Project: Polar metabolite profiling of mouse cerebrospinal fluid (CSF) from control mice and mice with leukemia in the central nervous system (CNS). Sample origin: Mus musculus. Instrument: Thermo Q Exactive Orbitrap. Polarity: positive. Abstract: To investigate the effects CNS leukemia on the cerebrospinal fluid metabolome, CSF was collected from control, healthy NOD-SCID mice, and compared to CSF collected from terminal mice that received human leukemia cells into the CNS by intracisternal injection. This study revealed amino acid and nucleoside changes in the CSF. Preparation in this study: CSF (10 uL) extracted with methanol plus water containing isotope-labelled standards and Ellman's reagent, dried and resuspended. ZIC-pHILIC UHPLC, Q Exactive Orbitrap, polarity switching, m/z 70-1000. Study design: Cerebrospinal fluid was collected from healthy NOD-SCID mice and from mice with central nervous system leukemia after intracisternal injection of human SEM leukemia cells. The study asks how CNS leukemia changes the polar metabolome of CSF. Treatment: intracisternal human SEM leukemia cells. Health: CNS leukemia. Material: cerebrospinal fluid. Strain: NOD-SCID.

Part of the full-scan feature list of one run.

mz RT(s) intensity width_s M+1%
456.811 1068 2.5e5 22 -
308.856 1070 2.4e5 11 -
200.894 1071 6.8e5 24 -
268.863 1071 2.5e5 19 -
118.086 1073 2.8e6 14 -
115.123 1073 2.3e6 18 -
180.964 1073 3.3e5 31 -
162.899 1075 5.9e5 21 -
140.971 1075 3.7e5 45 -
88.076 1078 2.5e6 16 -
111.055 1078 1.0e6 63 -
94.929 1078 4.4e5 24 -
122.077 1078 4.1e5 26 -
243.980 1078 2.2e5 26 -
250.050 1081 2.7e6 34 8
141.138 1081 1.2e6 63 -
440.942 1081 5.9e5 6 -
132.077 1083 7.0e5 6 -
173.092 1083 6.6e5 48 -
122.076 1083 4.9e5 41 -
207.073 1083 2.6e5 10 -
132.077 1097 5.1e5 10 -
87.092 1101 2.3e6 161 -
122.086 1122 2.5e5 7 -
122.076 1130 3.0e5 38 -
132.077 1133 1.0e6 7 -
203.102 1133 6.4e5 13 -
207.073 1133 6.3e5 13 -
194.102 1133 3.1e5 11 -
249.108 1133 3.0e5 7 -
284.133 1133 2.2e5 18 -
231.097 1133 2.1e5 11 -
104.070 1138 2.0e6 36 -
111.055 1138 8.8e5 82 -
74.098 1140 2.1e5 16 -
122.077 1141 2.8e5 23 -
72.081 1145 1.6e6 145 -
132.077 1154 2.1e5 10 -
128.953 1166 2.4e6 20 -
141.138 1166 1.0e6 88 -
143.039 1167 1.2e6 90 -
122.077 1167 2.5e5 26 -
122.077 1182 2.7e5 38 -
128.953 1185 2.1e6 10 -
122.077 1212 2.6e5 44 -
141.138 1216 9.4e5 36 -
128.953 1220 1.5e6 15 -
143.039 1226 1.4e6 36 -
122.077 1226 2.4e5 42 -
87.092 1231 2.1e6 18 -
104.070 1231 1.7e6 11 -
